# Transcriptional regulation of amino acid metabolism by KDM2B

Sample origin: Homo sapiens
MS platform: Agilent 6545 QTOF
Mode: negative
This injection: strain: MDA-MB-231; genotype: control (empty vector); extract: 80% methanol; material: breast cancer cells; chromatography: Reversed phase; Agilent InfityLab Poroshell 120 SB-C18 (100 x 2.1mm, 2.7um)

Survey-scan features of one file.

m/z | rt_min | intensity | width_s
321.0175 | 10.48 | 1.0e5 | 95
769.4229 | 10.49 | 1.4e5 | 4
201.1126 | 10.49 | 1.0e5 | 6
301.0115 | 10.49 | 9.8e4 | 143
1100.5267 | 10.49 | 5.6e4 | 4
787.4138 | 10.49 | 4.4e4 | 4
191.0341 | 10.51 | 7.5e4 | 5
297.0167 | 10.51 | 4.7e4 | 15
375.1657 | 10.54 | 1.8e5 | 5
395.0345 | 10.54 | 6.2e4 | 121
324.9929 | 10.54 | 5.8e4 | 4
267.0073 | 10.54 | 4.3e4 | 6
367.0030 | 10.55 | 9.5e4 | 161
285.0167 | 10.56 | 6.2e4 | 36
207.0039 | 10.59 | 4.0e4 | 14
273.0168 | 10.60 | 3.0e5 | 227
384.9938 | 10.60 | 6.1e4 | 74
258.1714 | 10.62 | 1.1e5 | 4
281.0057 | 10.63 | 5.0e4 | 23
365.0246 | 10.65 | 1.0e5 | 61
191.0341 | 10.65 | 8.0e4 | 7
423.0294 | 10.65 | 3.7e4 | 27
363.0290 | 10.66 | 6.5e4 | 151
680.3172 | 10.67 | 4.1e4 | 5
229.1439 | 10.68 | 1.7e5 | 5
176.9971 | 10.68 | 1.0e5 | 6
511.1329 | 10.68 | 3.7e4 | 5
154.9915 | 10.71 | 3.9e4 | 204
526.1318 | 10.73 | 9.6e4 | 5
475.1827 | 10.73 | 1.1e5 | 4
271.0009 | 10.75 | 1.1e5 | 60
287.0322 | 10.77 | 1.1e5 | 58
343.0221 | 10.77 | 3.9e4 | 70
333.0185 | 10.78 | 1.3e5 | 60
317.0233 | 10.78 | 5.9e4 | 7
255.0696 | 10.78 | 1.7e5 | 5
288.9915 | 10.78 | 6.4e4 | 4
360.2390 | 10.80 | 8.0e4 | 5
192.0337 | 10.80 | 4.4e4 | 97
377.0437 | 10.81 | 4.5e4 | 57
353.0240 | 10.82 | 8.4e4 | 34
285.0164 | 10.82 | 6.7e4 | 11
459.0114 | 10.83 | 3.7e4 | 16
257.1396 | 10.84 | 1.0e5 | 5
186.9976 | 10.84 | 4.5e4 | 6
319.0018 | 10.85 | 1.2e5 | 13
229.0534 | 10.85 | 1.2e5 | 4
384.9937 | 10.85 | 6.7e4 | 5
325.0127 | 10.86 | 7.9e4 | 25
182.8957 | 10.86 | 5.1e4 | 18
941.4400 | 10.87 | 9.4e4 | 4
343.0033 | 10.87 | 6.0e4 | 16
180.8987 | 10.88 | 1.6e5 | 148
300.9915 | 10.88 | 9.6e4 | 17
723.4291 | 10.88 | 8.5e4 | 4
136.9085 | 10.88 | 7.8e4 | 135
189.9307 | 10.88 | 5.4e4 | 51
170.8696 | 10.88 | 3.9e4 | 5
259.1549 | 10.90 | 5.6e4 | 4
339.0083 | 10.91 | 1.5e5 | 140
365.0238 | 10.91 | 1.0e5 | 9
207.0292 | 10.91 | 4.0e4 | 17
257.0021 | 10.92 | 4.3e4 | 24
310.9971 | 10.93 | 1.3e5 | 40
192.9283 | 10.93 | 1.1e5 | 115
376.1340 | 10.93 | 1.1e5 | 4
188.9323 | 10.93 | 6.3e4 | 74
385.0113 | 10.93 | 5.9e4 | 3
182.9873 | 10.93 | 4.4e4 | 9
265.9947 | 10.93 | 3.8e4 | 30
333.0920 | 10.94 | 3.1e5 | 4
490.0878 | 10.94 | 1.9e5 | 4
238.9945 | 10.94 | 1.8e5 | 34
508.0318 | 10.94 | 1.5e5 | 4
254.0305 | 10.94 | 1.4e5 | 4
399.0093 | 10.94 | 1.3e5 | 171
192.0480 | 10.94 | 1.1e5 | 4
909.2282 | 10.94 | 9.1e4 | 4
538.0633 | 10.94 | 5.1e4 | 5
206.0164 | 10.94 | 5.1e4 | 55
522.1014 | 10.94 | 4.1e4 | 4
512.0689 | 10.94 | 4.1e4 | 5
526.1660 | 10.95 | 1.2e5 | 5
292.9865 | 10.95 | 7.8e4 | 24
317.0068 | 10.95 | 6.5e4 | 3
353.0038 | 10.96 | 8.7e4 | 7
323.0138 | 10.98 | 3.4e5 | 209
355.0204 | 10.98 | 3.3e5 | 186
246.9810 | 10.98 | 1.7e5 | 32
255.0262 | 10.98 | 1.3e5 | 56
423.1241 | 10.98 | 7.5e4 | 4
435.0280 | 10.98 | 3.7e4 | 12
384.9936 | 10.99 | 7.5e4 | 10
267.0064 | 10.99 | 5.7e4 | 39
284.9969 | 10.99 | 5.6e4 | 7
224.0711 | 10.99 | 3.7e4 | 6
281.0451 | 11.02 | 5.5e4 | 28
434.9917 | 11.02 | 3.7e4 | 11
301.0120 | 11.02 | 8.3e4 | 13
242.9853 | 11.02 | 6.9e4 | 24
315.0070 | 11.02 | 6.6e4 | 9
768.8528 | 11.03 | 6.9e4 | 4
313.0120 | 11.03 | 6.8e4 | 126
259.1183 | 11.03 | 4.9e4 | 8
170.8697 | 11.03 | 4.0e4 | 5
347.0334 | 11.04 | 7.3e4 | 114
288.9916 | 11.06 | 9.7e4 | 16
357.1016 | 11.06 | 5.2e4 | 5
407.0352 | 11.06 | 3.8e4 | 60
222.9993 | 11.07 | 1.1e5 | 55
224.9943 | 11.07 | 7.1e4 | 98
228.9896 | 11.07 | 6.4e4 | 22
459.0113 | 11.07 | 4.3e4 | 9
245.1395 | 11.09 | 1.9e5 | 5
287.1402 | 11.09 | 7.0e4 | 5
459.0473 | 11.09 | 4.2e4 | 4
243.1601 | 11.11 | 6.2e4 | 6
423.1241 | 11.11 | 4.9e4 | 5
259.1549 | 11.12 | 7.1e4 | 6
182.8957 | 11.12 | 4.8e4 | 12
162.9814 | 11.14 | 4.7e4 | 215
227.1282 | 11.15 | 7.9e4 | 5
303.0076 | 11.16 | 1.1e5 | 100
281.0042 | 11.16 | 4.9e4 | 12
395.0153 | 11.17 | 5.9e4 | 5
377.0437 | 11.17 | 4.3e4 | 6
294.9822 | 11.18 | 2.9e5 | 21
273.1346 | 11.18 | 9.8e4 | 5
441.0205 | 11.18 | 4.5e4 | 76
236.0411 | 11.19 | 8.1e4 | 77
200.9971 | 11.19 | 4.3e4 | 55
197.0024 | 11.20 | 4.0e4 | 65
186.9977 | 11.22 | 5.0e4 | 10
389.1815 | 11.22 | 5.2e4 | 6
344.9793 | 11.22 | 5.2e4 | 6
375.0277 | 11.22 | 3.7e4 | 7
102.9553 | 11.23 | 1.6e5 | 499
258.1714 | 11.23 | 1.3e5 | 4
363.0281 | 11.23 | 5.3e4 | 4
236.0958 | 11.25 | 1.4e5 | 4
319.0381 | 11.25 | 1.4e5 | 54
207.0039 | 11.25 | 4.5e4 | 9
206.0494 | 11.25 | 3.8e4 | 7
461.1925 | 11.25 | 4.7e4 | 13
267.0773 | 11.28 | 2.0e5 | 5
303.0550 | 11.28 | 1.5e5 | 3
120.0442 | 11.28 | 9.6e4 | 5
697.8730 | 11.28 | 3.9e4 | 4
242.9852 | 11.29 | 6.1e4 | 20
250.9944 | 11.30 | 7.6e4 | 96
193.0302 | 11.30 | 4.3e4 | 6
351.0087 | 11.31 | 1.9e5 | 187
365.0242 | 11.31 | 1.0e5 | 10
182.8957 | 11.31 | 4.5e4 | 5
377.0247 | 11.32 | 4.9e4 | 22
367.0204 | 11.35 | 8.8e4 | 16
281.0453 | 11.35 | 5.6e4 | 9
206.0164 | 11.35 | 3.9e4 | 6
257.1397 | 11.35 | 2.8e5 | 5
713.4021 | 11.35 | 1.2e5 | 5
253.0101 | 11.35 | 6.5e4 | 43
375.0086 | 11.35 | 5.1e4 | 4
459.0478 | 11.35 | 4.4e4 | 12
389.1814 | 11.40 | 7.9e4 | 4
376.9865 | 11.40 | 6.8e4 | 5
187.0966 | 11.40 | 6.1e4 | 9
271.1555 | 11.40 | 4.7e4 | 20
303.0076 | 11.40 | 1.1e5 | 96
381.0188 | 11.40 | 1.0e5 | 283
345.0174 | 11.40 | 5.1e4 | 12
259.1184 | 11.40 | 4.8e4 | 6
182.8957 | 11.40 | 4.6e4 | 4
368.9997 | 11.41 | 1.9e5 | 100
417.0000 | 11.41 | 9.6e4 | 98
311.0133 | 11.41 | 7.7e4 | 6
229.0088 | 11.41 | 6.4e4 | 13
293.0041 | 11.41 | 5.2e4 | 38
287.1978 | 11.41 | 5.2e4 | 2
409.0505 | 11.41 | 4.3e4 | 6
289.0086 | 11.42 | 8.4e4 | 15
185.1176 | 11.42 | 5.9e4 | 6
469.0131 | 11.42 | 4.7e4 | 66
107.0143 | 11.44 | 4.8e4 | 387
215.1282 | 11.45 | 5.5e4 | 3
221.1288 | 11.46 | 2.2e5 | 5
395.0153 | 11.46 | 6.8e4 | 14
178.1226 | 11.46 | 5.7e4 | 5
267.1351 | 11.48 | 7.5e4 | 5
298.9961 | 11.48 | 5.9e4 | 69
223.0969 | 11.49 | 2.2e5 | 4
302.0307 | 11.49 | 3.7e4 | 7
189.0352 | 11.50 | 6.5e4 | 80
273.1346 | 11.52 | 7.2e4 | 5
315.1817 | 11.53 | 4.0e4 | 12
381.1675 | 11.54 | 1.2e5 | 5
278.9874 | 11.54 | 1.1e5 | 16
374.9902 | 11.54 | 6.6e4 | 15
257.0020 | 11.54 | 4.6e4 | 34
336.0394 | 11.54 | 1.0e5 | 5
343.0029 | 11.54 | 8.5e4 | 5
